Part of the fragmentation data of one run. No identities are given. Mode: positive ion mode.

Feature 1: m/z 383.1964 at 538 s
383.1946 100
355.1994 92
206.0641 54
236.0748 47
233.1240 41
327.1318 40
262.1276 38
182.0914 25
264.1437 22
323.1729 22
356.2032 17
292.1389 17
178.0682 14
269.1255 14
179.0763 12
235.1396 12
309.1944 11
224.1028 10
275.1349 10
328.1340 9
261.1207 8
246.1320 8
187.1068 8
283.2616 7
279.1838 7
263.1317 7
194.0922 7
351.1684 7

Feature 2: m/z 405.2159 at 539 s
283.2603 100
246.1244 69
212.1392 21
244.1072 21
284.2631 17
247.1263 13
154.1545 10
260.1396 9
300.1572 8
306.1470 7
262.1186 7
226.1181 6
286.1174 6
169.9980 6
290.2093 6
242.1495 6
359.2094 6
200.1021 6
237.1195 5
196.9703 5
245.1128 5
274.1163 5
182.9550 5
284.1971 4
194.1140 4
174.0844 4

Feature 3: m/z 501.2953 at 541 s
242.1500 100
381.2157 100
342.2042 94
401.2423 84
313.1525 56
382.2192 27
286.1406 26
268.1302 25
399.2266 23
240.1345 19
402.2457 19
343.2080 19
243.1540 16
501.2973 15
266.2811 14
427.2224 14
409.2116 14
186.0862 12
314.1540 12
325.1522 11
268.2960 11
400.2314 8
311.1731 8
287.1443 8
174.0858 6
288.1078 6
298.2143 6
297.1557 6

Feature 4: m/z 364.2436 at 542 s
324.3239 100
318.2378 14
320.2530 12
364.2439 9
228.0976 6
260.1235 4

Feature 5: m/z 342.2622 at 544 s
240.2274 100
181.1644 74
135.1110 74
283.2607 73
261.2168 69
227.1713 66
121.0956 61
147.1110 58
340.3548 57
177.1586 55
133.0955 54
149.1266 51
155.1008 45
141.9525 45
243.2077 44
145.0956 42
167.1370 41
245.2209 39
159.1117 37
131.0788 36
163.1425 33
149.0909 32
169.1171 31
137.1261 30
173.1276 30
163.1060 30
139.1056 28
233.2221 28

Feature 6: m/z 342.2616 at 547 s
227.1710 100
181.1647 95
195.1797 56
140.1375 51
212.1383 47
135.1110 45
241.1881 42
147.1112 39
261.2179 39
258.1459 37
283.2603 34
340.3545 34
121.0957 34
243.2063 33
149.1264 33
133.0953 32
149.0900 32
240.2280 31
200.1596 28
156.0750 27
163.1063 26
155.1006 26
167.1375 24
219.2057 24
177.1591 23
175.1430 22
182.1686 21
161.1268 20

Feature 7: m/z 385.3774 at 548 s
324.3235 100
325.3268 25
383.1953 12
206.0638 11
355.2007 9
233.1240 9
236.0750 8
262.1273 7
327.1325 6
326.3305 6
297.2762 5
292.1384 4

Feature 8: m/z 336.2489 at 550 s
222.0744 100
265.0937 98
220.1263 85
167.0551 26
221.1289 17
223.0786 17
237.0975 14
266.0975 12
178.1537 9
211.0813 8
234.1431 7
221.0674 6
195.0506 6
185.0663 6
168.0595 6
295.2713 5
208.1283 5
195.1797 5
194.0787 5
241.1877 5

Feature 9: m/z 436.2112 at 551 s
334.1414 100
306.1461 35
335.1448 23
316.1307 11
307.1493 8
332.1262 8
288.1354 7
274.1199 6

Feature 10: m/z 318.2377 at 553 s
219.1699 100
255.2266 60
318.2389 47
274.1545 38
140.9801 29
171.0997 24
156.0755 23
167.9107 22
155.9883 21
169.1155 20
225.0414 19
203.1387 19
125.0883 19
154.9956 18
161.1249 17
155.1032 16
172.1277 16
190.8678 16
183.0282 16
248.0787 16
256.2302 16
220.1306 15
169.0097 15
219.1430 15
135.1113 15
183.9951 14
239.0792 14
247.1452 14

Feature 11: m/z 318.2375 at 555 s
255.2274 100
219.1707 69
318.2380 63
155.1020 48
202.1534 47
220.1716 45
121.0944 42
155.9884 34
173.1296 34
157.9855 27
169.1178 27
145.0953 24
169.0133 24
172.1273 23
149.1266 23
192.0966 21
140.9809 21
116.0634 21
205.0137 20
245.1234 20
144.0761 19
256.2336 19
147.1102 18
170.0076 18
184.1064 18
203.1367 17
153.1217 17
137.0907 16

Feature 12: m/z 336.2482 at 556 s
220.1264 100
278.2437 23
295.2725 21
221.1285 11
206.1113 9
234.1448 8
277.2596 7
186.1428 7
235.0807 7
222.0740 7
136.1056 6
207.1431 6
179.1387 6
289.2236 6
169.1175 5
135.1114 5
265.0953 5
291.2038 5
133.0945 5
194.1115 5
307.1997 5
334.2342 5
261.2181 5
145.0961 5
237.1002 5
172.0718 5
195.1320 5
149.1275 5

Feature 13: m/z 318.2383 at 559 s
318.2382 100
219.1697 99
255.2289 96
116.0644 71
265.1513 37
155.1008 33
135.1105 29
121.0954 28
279.0656 27
247.0834 22
154.1166 21
247.1413 21
256.2314 21
212.1945 21
133.0941 21
212.1021 21
298.2707 21
142.1179 20
154.9982 20
178.0832 20
256.2585 18
213.1039 18
134.0976 18
245.2208 17
149.0660 17
220.1740 17
155.9896 16
169.0136 16

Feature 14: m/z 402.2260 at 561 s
300.1566 100
232.0928 46
272.1613 31
244.0929 24
214.0818 23
301.1599 21
186.0862 15
230.0767 7
233.0959 7
298.1411 7
240.1340 6
283.2600 6
273.1649 6
226.0816 4

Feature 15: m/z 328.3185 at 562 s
326.3754 100
223.0820 95
311.2918 45
251.0777 27
186.2164 20
224.0852 16
312.2947 9
167.0544 9
133.0956 7
147.1112 6
245.2232 6
151.1064 6
252.0810 5
179.1371 5
121.0944 4

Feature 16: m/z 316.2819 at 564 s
255.2280 100
298.2711 32
256.2312 21
254.2438 7
299.2751 5

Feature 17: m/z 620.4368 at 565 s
318.2381 100
277.2133 22
319.2412 22
322.2699 17
233.1853 10
279.2282 7
177.1069 5
296.2555 5
278.2168 5
321.2412 4

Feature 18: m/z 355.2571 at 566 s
241.1870 100
195.1805 89
224.1599 16
298.1203 16
154.1529 13
196.1841 13
242.1895 12
249.0618 12
214.1751 9
156.0961 8
197.1960 8
139.1167 7
158.1107 7
196.1645 6
299.1243 6
182.1123 6
242.1711 6
126.1094 5
314.2292 4

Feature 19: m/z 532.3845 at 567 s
277.2133 100
233.1859 63
165.0853 40
209.1123 32
133.0798 29
177.1065 26
403.2318 19
278.2170 19
234.1898 14
318.2376 12
530.2642 12
321.2390 10
462.2948 9
404.2327 9
121.0590 7
147.0751 6
515.3561 6
359.2035 6
270.2402 6
269.1263 6
317.1846 6
259.2026 5
242.1700 5
166.0882 5
315.1775 4
149.0895 4
191.1014 4
210.1171 4

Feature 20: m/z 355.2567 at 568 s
195.1805 100
241.1872 86
268.2958 67
329.1273 46
214.1753 41
210.0502 38
314.2297 37
156.0975 28
194.1111 28
330.1326 25
135.1115 23
254.1718 22
313.1309 22
286.0847 21
224.1590 20
236.1596 20
212.1590 19
298.1184 18
147.1126 17
176.1017 16
249.0609 15
242.1901 15
198.1813 14
159.1109 13
128.1001 13
121.0955 12
315.1112 12
161.0910 12

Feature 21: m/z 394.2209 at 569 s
391.2572 100
363.2623 88
311.2930 70
248.1609 51
246.0987 44
289.1152 41
335.1944 40
348.2160 40
190.0821 39
144.0748 34
238.1543 31
266.1522 31
392.2617 31
288.1118 30
300.1569 30
292.1506 28
149.0180 27
348.2840 27
317.1826 27
210.0863 26
296.2921 26
294.1442 25
247.1019 25
390.3745 24
170.0050 23
349.2165 22
198.0875 22
240.0973 21

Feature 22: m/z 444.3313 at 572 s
349.1676 100
277.2130 61
233.1859 59
232.1079 58
165.0851 44
284.1979 41
288.1356 37
279.2290 36
209.1119 36
296.2539 35
351.1836 31
133.0797 31
121.0587 29
350.1707 28
226.0460 28
318.2381 27
315.1743 27
329.1402 25
169.0113 23
278.0808 22
282.2787 21
242.1491 21
331.1561 20
194.1121 19
245.1598 19
340.3176 19
266.0792 19
154.9957 18

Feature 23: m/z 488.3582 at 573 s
318.2381 100
277.1877 88
319.2403 25
263.2331 16
317.1829 13
462.3323 13
258.1245 13
349.2092 11
485.3333 10
376.2826 10
279.2301 10
341.2187 10
278.1920 10
156.0753 9
373.2476 8
221.1225 8
170.1124 8
155.1021 7
349.1691 7
280.2587 7
210.1053 7
212.1379 7
460.3132 6
195.1168 6
268.1650 6
296.1619 6
194.1105 6
203.1750 6

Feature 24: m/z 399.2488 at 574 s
311.2915 100
312.2951 21
283.2598 21
296.2913 5
243.1816 4
313.2984 4

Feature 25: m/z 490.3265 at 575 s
318.2373 100
490.3268 90
300.2142 32
277.1875 31
268.1662 23
319.2411 20
210.1049 17
413.3213 16
212.1389 15
277.2124 14
334.2346 13
488.3119 13
348.2171 13
280.2589 12
233.1856 11
248.1591 10
258.1231 10
165.0851 9
303.1648 9
221.1235 9
320.2525 8
296.1612 8
155.1011 8
195.1171 8
212.1030 7
329.2216 7
220.1258 7
317.1841 7

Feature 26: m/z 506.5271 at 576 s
506.5295 100
268.2968 80
504.3431 34
266.2809 23
269.2998 20
277.1884 14
318.2387 11
504.5141 11
239.2331 7
267.2846 7
256.2604 6
348.2500 5
240.1342 4
206.1114 4
174.9453 3

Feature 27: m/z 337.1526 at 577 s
335.2168 100
337.1521 80
279.2284 60
220.1257 56
334.2324 55
296.2551 53
206.1102 46
263.0781 40
280.2605 33
263.2334 31
261.2180 25
245.2224 21
318.2376 14
288.2274 13
243.2068 13
233.2213 12
277.2126 10
281.0884 10
264.0806 10
221.1301 10
305.2446 8
151.0910 8
278.2456 7
207.1138 6
264.2359 6
255.8318 6
194.1107 5
177.1575 5

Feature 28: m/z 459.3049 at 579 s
268.1666 100
269.1695 23
195.0754 16
431.2326 14
314.2302 10
296.1125 9
183.0749 7
311.1007 7
182.0912 7
212.1017 7
210.0856 6
200.1016 5
335.1919 5
311.1751 5
214.1748 4

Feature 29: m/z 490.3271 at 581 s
490.3278 100
277.1881 47
318.2379 15
278.1905 10
172.1069 9
271.1774 5
320.2534 5
319.2414 4
210.1053 4
462.3329 4
329.2198 4
174.1217 3
203.1123 3
289.1500 3
488.3120 2
249.1919 2
173.1101 2
221.1240 2
434.2652 2
272.1813 2
299.1725 2

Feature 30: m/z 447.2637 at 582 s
447.2639 100
311.2918 73
170.0912 52
184.1069 38
336.1938 37
185.1143 24
216.1348 24
288.1712 23
289.2236 20
286.1567 18
391.1990 17
312.2948 17
349.2097 17
186.1222 16
254.1871 12
360.1570 12
188.1382 11
171.1123 11
198.1211 11
288.1949 10
277.1876 10
285.1998 10
246.1228 9
417.2176 9
415.3175 9
304.2221 9
337.1971 8
284.1994 8

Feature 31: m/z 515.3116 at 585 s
300.1567 100
220.1267 33
238.1008 29
301.1597 20
133.0798 17
298.1414 12
318.2391 11
327.1992 10
177.1068 10
244.0935 8
194.1110 7
280.2601 6
299.1464 5
245.2229 5
171.1441 5
239.1036 5
263.2330 5
221.1285 5
170.1120 5
358.2565 5
272.1613 5
352.9979 5
149.0908 4
155.1008 4
282.2759 4

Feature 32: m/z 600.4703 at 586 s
311.2919 100
215.1232 82
318.2374 46
312.2953 30
177.1075 22
133.0802 15
227.1960 14
288.2482 13
290.2063 12
320.2543 12
216.1268 11
258.1235 11
319.2401 10
415.2535 10
220.1264 8
336.2498 8
530.3245 8
296.2546 8
194.1113 8
279.2294 7
306.1982 7
211.1399 7
516.4141 6
227.0540 6
308.2175 6
335.1924 6
263.2330 6
354.2975 5

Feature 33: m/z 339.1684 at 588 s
237.0980 100
265.0938 45
167.0547 32
238.1013 17
195.0501 12
185.0656 8
266.0971 7
168.0579 5

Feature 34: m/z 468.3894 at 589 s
170.1121 100
155.1006 75
214.0823 54
283.1725 41
280.2602 39
344.2200 35
172.1271 33
133.0793 33
245.2218 31
263.2341 31
368.3503 31
177.1068 29
239.1451 25
296.2562 24
261.2188 22
279.2292 22
466.4976 19
152.1005 19
137.0904 17
311.2923 17
369.3555 17
225.1078 15
195.1172 14
169.9974 13
168.1323 12
154.1152 12
277.2136 12
297.2560 11

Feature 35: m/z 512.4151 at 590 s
508.5440 100
509.5478 68
238.1014 40
300.1566 29
133.0798 29
510.2970 27
510.5529 24
155.1003 23
245.2221 23
177.1073 22
327.1983 21
280.2605 20
215.9735 20
263.2338 19
217.9519 19
318.2374 17
362.2670 16
408.4203 15
202.9530 14
170.1127 12
174.9454 11
283.1726 11
198.1432 11
264.1557 11
277.2135 11
194.1102 10
171.1422 10
192.9554 9

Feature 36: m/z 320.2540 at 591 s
255.2285 100
219.1695 99
318.2371 85
301.1373 57
256.2317 42
235.8478 41
203.1386 39
143.0786 38
169.0139 32
320.2536 31
243.2075 29
177.0847 29
149.0901 29
200.8604 28
185.8873 28
218.8731 26
232.1081 25
156.9887 24
302.1444 24
177.1597 24
125.9926 24
191.1377 24
171.1137 24
280.1410 24
137.1271 23
155.9891 23
262.1481 23
141.9649 23

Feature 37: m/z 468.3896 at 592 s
170.1119 100
155.1015 32
194.1104 26
172.1277 26
280.2600 24
279.2285 23
245.2217 22
263.2334 18
328.1309 13
171.1158 13
283.1709 13
368.3503 11
177.1072 11
296.2565 11
314.2297 11
133.0797 10
188.1231 10
168.1327 10
310.2127 9
466.4991 9
292.1308 9
152.1014 9
221.9571 9
261.2177 8
161.1262 8
277.2121 8
278.1259 7
193.1516 7

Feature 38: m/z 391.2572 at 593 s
391.2574 100
363.2626 85
246.1323 24
221.9565 23
277.1879 18
335.1941 18
364.2660 14
263.1361 13
149.0175 12
289.1884 11
245.1971 11
248.9445 9
148.1058 7
317.1833 7
177.9664 7
149.9706 7
336.1976 6
247.1370 6
160.1068 5
235.1389 5
221.1235 5
365.2682 5
176.1017 5
193.9608 5
175.1186 5
317.2566 4
203.1131 4
233.1228 4

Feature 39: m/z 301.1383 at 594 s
172.0335 100
172.8560 47
212.2323 43
165.9726 40
147.1113 35
149.1258 35
199.8557 24
121.0942 24
229.0282 22
180.8617 20
223.0944 19
169.1159 19
189.8596 18
190.0445 18
189.1584 17
170.1196 17
186.1432 16
155.9915 16
270.1225 16
182.0941 16
200.8634 16
298.1756 16
137.1263 15
135.1108 15
123.1101 14
280.1659 14
257.2624 14
254.0965 14

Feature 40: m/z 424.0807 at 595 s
221.9564 100
397.2464 63
149.0174 44
248.9442 28
323.1743 22
210.0859 19
369.1793 18
398.2515 16
280.1172 15
277.1873 15
177.9657 15
149.9705 13
266.9558 12
239.9679 12
262.1279 12
297.1210 11
277.1150 11
351.1682 10
324.3221 10
278.0203 10
233.1237 9
222.9604 8
256.2601 8
227.1956 7
160.1068 7
193.9600 6
278.1220 6
150.0213 6

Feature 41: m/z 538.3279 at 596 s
538.3273 100
220.1261 28
318.2378 18
277.1873 16
311.1723 15
457.3499 11
268.1660 10
206.1112 9
282.2758 9
319.2412 8
320.2538 8
280.2607 7
331.2726 7
221.1309 7
263.2328 6
294.1455 6
210.1047 5
194.1102 5
245.2218 5
364.2437 5
236.1207 5
170.1125 5
302.2410 5
462.2992 4
277.2134 4
366.2591 4
349.1679 4
408.7869 4

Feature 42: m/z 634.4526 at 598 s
318.2377 100
291.2285 94
247.2014 49
133.0797 23
177.1069 23
292.2316 21
319.2413 21
165.0854 17
336.2491 16
320.2517 12
248.2061 11
335.2545 10
209.1118 8
273.2185 8
280.2603 7
220.1267 7
334.2333 7
147.0750 6
279.2289 5
491.2853 5
245.2226 5
191.1016 5
261.2180 5
277.2127 5
302.2423 5
263.2333 5
193.1176 5
290.2059 4

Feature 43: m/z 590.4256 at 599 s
291.2290 100
247.2017 67
133.0797 32
177.1065 24
165.0851 24
292.2317 23
279.2286 19
209.1126 17
248.2048 16
296.2551 15
318.2381 12
447.2594 10
221.1331 9
273.2196 7
147.0756 6
335.2556 6
313.1202 6
261.2183 5
383.2393 5
191.1014 4

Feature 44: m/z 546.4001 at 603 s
291.2291 100
247.2020 92
165.0860 38
133.0801 34
209.1129 27
292.2325 27
177.1069 22
248.2047 20
302.2426 13
403.2321 11
318.2375 10
335.2556 8
147.0744 7
121.0595 7
220.1261 6
166.0885 5
134.0828 5
404.2353 5
289.2497 5
221.1337 5
293.2354 5
163.1060 4
191.1002 4
259.1034 4
359.2040 4
273.2175 4

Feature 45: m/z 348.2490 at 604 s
247.0743 100
291.0663 71
302.2409 57
236.1611 32
137.1013 32
155.1003 31
283.2611 27
172.8560 25
265.0850 21
220.1260 20
304.2241 19
292.0679 19
206.1126 19
135.1096 17
248.1218 17
194.1111 17
119.0812 16
227.1960 16
237.1632 16
145.0953 15
147.1112 14
161.1273 14
174.0853 13
309.0756 13
133.0944 13
164.0999 13
202.8709 13
320.2364 13

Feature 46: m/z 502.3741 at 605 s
268.2969 100
266.2809 40
291.2287 36
247.2016 29
165.0853 16
269.2998 10
256.2601 9
267.2834 9
209.1118 9
177.1066 9
228.2276 8
239.2327 8
359.2039 8
133.0805 8
292.2326 7
248.2062 6
318.2374 6
500.4836 6
147.0753 5
121.0595 5
264.2664 5
422.4364 4

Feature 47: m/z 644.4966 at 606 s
318.2379 100
302.2426 29
319.2413 19
177.1069 6
303.2457 6
133.0798 5
320.2514 5

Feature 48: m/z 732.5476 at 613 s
318.2376 100
177.1072 76
422.3225 63
133.0790 63
302.2434 58
194.1095 49
262.0265 47
633.4544 46
194.9990 39
634.4606 37
336.2479 28
402.1355 26
242.0646 26
292.2305 25
220.1271 24
227.0556 24
369.1460 24
396.8635 23
336.1772 22
335.1826 22
280.2605 21
264.0240 21
368.1721 21
332.2180 20
250.0082 20
195.1139 20
352.1780 20
228.0484 19

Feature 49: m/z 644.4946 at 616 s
318.2375 100
319.2410 17
302.2429 13
177.1064 10
133.0797 9
320.2518 6
336.2481 5
280.2597 4
334.2341 4

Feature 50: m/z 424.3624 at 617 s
239.1447 100
354.3712 13
240.1481 12
407.3352 8

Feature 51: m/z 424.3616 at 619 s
239.1448 100
240.1481 15
407.3361 12
354.3713 11
324.3233 8
177.1073 5

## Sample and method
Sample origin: Aspergillus fumigatus
MS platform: impact II
Study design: Aspergillus fumigatus CBS144.89 was grown in three different media (AF6, YPD and EG:JM). The design compares metabolite profiles across media.
Medium: YPD
Strain: CBS144.89
Project: Aspergillus fumigatus CBS144.89 in different media
Tags: Aspergillus fumigatus, Aspergillus, Aspergillus nidulans FGSC A4
MassIVE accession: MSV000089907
